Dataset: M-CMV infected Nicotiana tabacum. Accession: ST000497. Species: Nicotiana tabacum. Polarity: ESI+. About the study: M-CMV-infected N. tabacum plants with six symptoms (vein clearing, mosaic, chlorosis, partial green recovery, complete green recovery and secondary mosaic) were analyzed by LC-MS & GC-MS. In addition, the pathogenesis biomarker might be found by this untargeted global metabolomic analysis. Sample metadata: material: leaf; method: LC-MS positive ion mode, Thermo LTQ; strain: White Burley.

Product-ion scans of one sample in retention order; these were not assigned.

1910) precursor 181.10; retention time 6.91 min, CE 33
132.19 <4>,
133.05 <60>,
134.04 <100>,
134.99 <24>,
148.95 <8>,
162.03 <7>,
163.08 <32>,
164.05 <4>

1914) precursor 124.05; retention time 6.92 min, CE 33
67.89 <9>,
106.85 <100>,
123.97 <57>

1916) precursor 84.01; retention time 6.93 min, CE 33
83.84 <100>

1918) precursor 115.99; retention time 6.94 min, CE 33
83.94 <100>,
96.85 <7>,
98.95 <3>,
115.97 <65>

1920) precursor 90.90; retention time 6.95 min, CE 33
61.95 <4>,
90.98 <100>

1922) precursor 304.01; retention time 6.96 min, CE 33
199.06 <18>,
286.80 <100>

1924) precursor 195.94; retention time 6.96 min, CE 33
133.08 <4>,
134.12 <5>,
135.06 <5>,
150.95 <5>,
163.05 <70>,
163.90 <100>,
177.05 <22>,
177.91 <28>,
179.02 <20>,
181.73 <4>

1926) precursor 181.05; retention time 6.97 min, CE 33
133.05 <61>,
134.04 <100>,
134.99 <26>,
148.75 <7>,
161.97 <8>,
163.03 <37>,
164.14 <5>

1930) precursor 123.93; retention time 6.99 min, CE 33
67.93 <9>,
106.85 <100>,
124.00 <58>

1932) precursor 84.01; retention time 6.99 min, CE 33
83.06 <3>,
83.91 <100>

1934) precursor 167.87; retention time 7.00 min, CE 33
84.06 <12>,
120.93 <28>,
121.98 <21>,
122.95 <8>,
134.82 <8>,
139.01 <18>,
140.09 <24>,
148.92 <45>,
149.92 <100>,
150.99 <64>

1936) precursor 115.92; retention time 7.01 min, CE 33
83.85 <100>,
86.92 <3>,
96.90 <7>,
116.07 <73>

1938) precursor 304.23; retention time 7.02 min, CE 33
199.09 <20>,
286.39 <28>,
287.02 <100>

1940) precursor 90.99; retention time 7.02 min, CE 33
89.90 <100>,
90.87 <16>

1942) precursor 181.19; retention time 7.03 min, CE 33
132.99 <62>,
133.92 <100>,
134.97 <34>,
136.04 <4>,
149.04 <4>,
161.89 <5>,
163.00 <23>,
164.02 <5>

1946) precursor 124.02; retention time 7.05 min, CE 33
67.89 <10>,
106.08 <5>,
106.78 <100>,
123.97 <61>

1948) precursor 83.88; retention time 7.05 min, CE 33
82.97 <2>,
83.89 <100>

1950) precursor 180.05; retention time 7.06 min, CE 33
132.04 <11>,
133.03 <71>,
134.01 <70>,
135.14 <21>,
146.83 <6>,
150.96 <9>,
152.03 <4>,
161.07 <15>,
162.08 <19>,
163.06 <100>

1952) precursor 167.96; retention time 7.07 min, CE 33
83.89 <12>,
121.08 <26>,
122.11 <15>,
123.05 <8>,
134.77 <6>,
139.01 <14>,
139.98 <32>,
148.95 <36>,
149.98 <100>,
151.08 <85>

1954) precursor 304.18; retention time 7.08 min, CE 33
199.16 <18>,
286.24 <15>,
286.94 <100>

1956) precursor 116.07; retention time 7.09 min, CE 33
83.83 <100>,
87.93 <3>,
96.88 <7>,
115.91 <69>

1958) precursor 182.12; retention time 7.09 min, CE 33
133.06 <51>,
134.11 <100>,
135.07 <41>,
136.01 <6>,
161.99 <3>,
163.16 <9>,
163.87 <26>,
165.07 <5>

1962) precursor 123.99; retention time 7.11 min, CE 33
67.92 <8>,
106.98 <100>,
123.93 <55>

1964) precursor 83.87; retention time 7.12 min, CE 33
83.87 <100>

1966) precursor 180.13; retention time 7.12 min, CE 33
132.04 <8>,
133.00 <75>,
134.04 <100>,
134.97 <26>,
146.98 <3>,
151.04 <5>,
161.06 <13>,
162.03 <17>,
163.06 <81>,
180.01 <4>

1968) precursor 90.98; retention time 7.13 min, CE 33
72.93 <4>,
90.91 <100>

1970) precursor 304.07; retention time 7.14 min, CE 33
198.99 <17>,
286.84 <100>

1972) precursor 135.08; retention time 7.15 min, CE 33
72.88 <1>,
73.92 <1>,
88.80 <22>,
105.95 <1>,
106.92 <6>,
107.91 <1>,
115.85 <3>,
116.86 <7>,
117.87 <7>,
135.10 <100>

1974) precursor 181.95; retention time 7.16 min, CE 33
133.06 <49>,
134.11 <100>,
135.05 <38>,
136.01 <5>,
161.99 <3>,
163.12 <8>,
163.88 <22>,
164.97 <4>

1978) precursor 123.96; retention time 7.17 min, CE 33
67.90 <9>,
106.10 <4>,
106.94 <100>,
123.99 <58>

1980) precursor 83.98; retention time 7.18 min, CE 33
82.86 <2>,
83.84 <100>

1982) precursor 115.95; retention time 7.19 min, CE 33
83.91 <100>,
86.86 <3>,
96.78 <8>,
115.97 <70>

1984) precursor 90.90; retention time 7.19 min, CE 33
61.94 <5>,
72.96 <5>,
90.92 <100>

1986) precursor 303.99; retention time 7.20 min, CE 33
198.98 <20>,
285.18 <3>,
286.21 <17>,
286.86 <100>

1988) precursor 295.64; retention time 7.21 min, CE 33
211.92 <21>,
222.40 <9>,
249.11 <19>,
259.31 <9>,
262.89 <79>,
263.97 <10>,
276.91 <100>,
278.08 <62>,
279.18 <27>,
280.87 <35>

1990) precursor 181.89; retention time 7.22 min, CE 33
132.97 <49>,
134.04 <100>,
135.01 <37>,
136.00 <5>,
162.02 <3>,
163.16 <8>,
163.93 <19>,
165.05 <3>

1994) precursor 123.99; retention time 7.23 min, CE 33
67.88 <9>,
106.94 <100>,
123.85 <59>

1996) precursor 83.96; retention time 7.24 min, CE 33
74.89 <1>,
83.84 <100>

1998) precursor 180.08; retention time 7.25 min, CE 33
131.89 <7>,
132.99 <68>,
134.00 <82>,
134.95 <26>,
150.84 <8>,
151.98 <4>,
160.99 <15>,
162.02 <26>,
162.98 <100>,
180.03 <4>

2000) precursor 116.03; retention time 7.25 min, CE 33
83.86 <100>,
86.86 <4>,
87.90 <4>,
96.90 <8>,
115.97 <72>

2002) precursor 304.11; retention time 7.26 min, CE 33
199.01 <21>,
286.31 <19>,
286.93 <100>

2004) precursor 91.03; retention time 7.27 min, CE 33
62.02 <3>,
72.00 <1>,
73.01 <4>,
90.92 <100>

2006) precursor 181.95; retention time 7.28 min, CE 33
133.06 <54>,
134.07 <100>,
135.08 <40>,
136.03 <6>,
162.00 <3>,
163.22 <9>,
163.89 <24>,
165.05 <4>

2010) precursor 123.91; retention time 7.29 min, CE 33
67.90 <9>,
105.93 <4>,
107.00 <100>,
123.87 <62>

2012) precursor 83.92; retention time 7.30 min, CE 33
83.09 <3>,
83.89 <100>

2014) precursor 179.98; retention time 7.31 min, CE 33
132.07 <9>,
132.99 <65>,
133.99 <54>,
135.11 <21>,
150.91 <8>,
152.00 <5>,
160.99 <17>,
162.01 <25>,
163.02 <100>,
180.02 <5>

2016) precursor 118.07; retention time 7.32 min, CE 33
71.86 <4>,
73.96 <1>,
74.85 <1>,
84.96 <3>,
88.87 <1>,
89.97 <1>,
98.92 <2>,
100.01 <5>,
100.96 <2>,
117.95 <100>

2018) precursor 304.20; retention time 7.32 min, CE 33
199.01 <26>,
285.29 <4>,
286.49 <46>,
287.13 <100>

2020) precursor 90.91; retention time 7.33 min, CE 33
61.91 <3>,
71.99 <4>,
90.97 <100>

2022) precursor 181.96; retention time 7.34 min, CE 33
133.03 <44>,
134.03 <100>,
134.98 <38>,
136.02 <5>,
163.14 <8>,
163.93 <33>,
165.02 <4>

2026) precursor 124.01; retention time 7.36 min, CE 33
67.83 <8>,
106.93 <100>,
123.87 <62>

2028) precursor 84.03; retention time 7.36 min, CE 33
83.23 <7>,
83.87 <100>

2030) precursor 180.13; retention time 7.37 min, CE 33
122.85 <4>,
131.91 <6>,
133.00 <78>,
133.96 <100>,
134.97 <26>,
151.04 <4>,
160.95 <10>,
161.90 <18>,
163.02 <74>,
180.08 <4>

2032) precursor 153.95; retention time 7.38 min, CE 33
124.96 <5>,
125.89 <4>,
135.16 <29>,
135.87 <100>,
137.04 <4>,
154.02 <4>

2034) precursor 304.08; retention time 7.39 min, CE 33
199.20 <21>,
286.28 <29>,
286.97 <100>

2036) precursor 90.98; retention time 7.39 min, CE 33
61.84 <5>,
73.07 <10>,
90.88 <100>

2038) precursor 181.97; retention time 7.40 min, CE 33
133.01 <53>,
133.95 <100>,
134.98 <39>,
136.01 <6>,
161.91 <3>,
163.14 <8>,
163.86 <32>,
165.04 <4>

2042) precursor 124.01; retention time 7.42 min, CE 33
67.90 <10>,
106.10 <5>,
107.06 <100>,
123.88 <61>

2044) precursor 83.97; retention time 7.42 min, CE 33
83.85 <100>

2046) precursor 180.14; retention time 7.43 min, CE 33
132.11 <11>,
133.06 <73>,
134.05 <100>,
135.00 <29>,
151.01 <5>,
152.03 <4>,
160.97 <11>,
162.11 <31>,
163.02 <80>,
180.07 <3>

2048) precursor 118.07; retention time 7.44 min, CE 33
71.93 <3>,
74.08 <1>,
74.96 <1>,
84.86 <3>,
85.96 <1>,
88.99 <1>,
98.98 <2>,
99.92 <4>,
101.03 <2>,
117.96 <100>

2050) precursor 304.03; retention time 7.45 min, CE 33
199.12 <21>,
286.16 <20>,
286.87 <100>

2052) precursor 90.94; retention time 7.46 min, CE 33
71.97 <1>,
74.08 <3>,
90.83 <100>

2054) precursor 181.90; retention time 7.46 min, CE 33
133.07 <47>,
134.00 <100>,
135.04 <34>,
136.13 <6>,
163.28 <9>,
163.95 <25>,
164.94 <3>

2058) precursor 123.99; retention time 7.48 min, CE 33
67.88 <9>,
106.07 <4>,
106.91 <100>,
123.88 <58>

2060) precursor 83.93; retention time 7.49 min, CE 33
83.92 <100>

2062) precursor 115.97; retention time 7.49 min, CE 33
83.86 <100>,
86.79 <4>,
87.87 <3>,
96.91 <10>,
98.84 <3>,
115.92 <71>

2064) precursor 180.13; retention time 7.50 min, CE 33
131.99 <7>,
133.05 <63>,
134.02 <100>,
135.14 <29>,
151.04 <6>,
161.04 <12>,
162.05 <18>,
163.07 <79>,
180.04 <3>
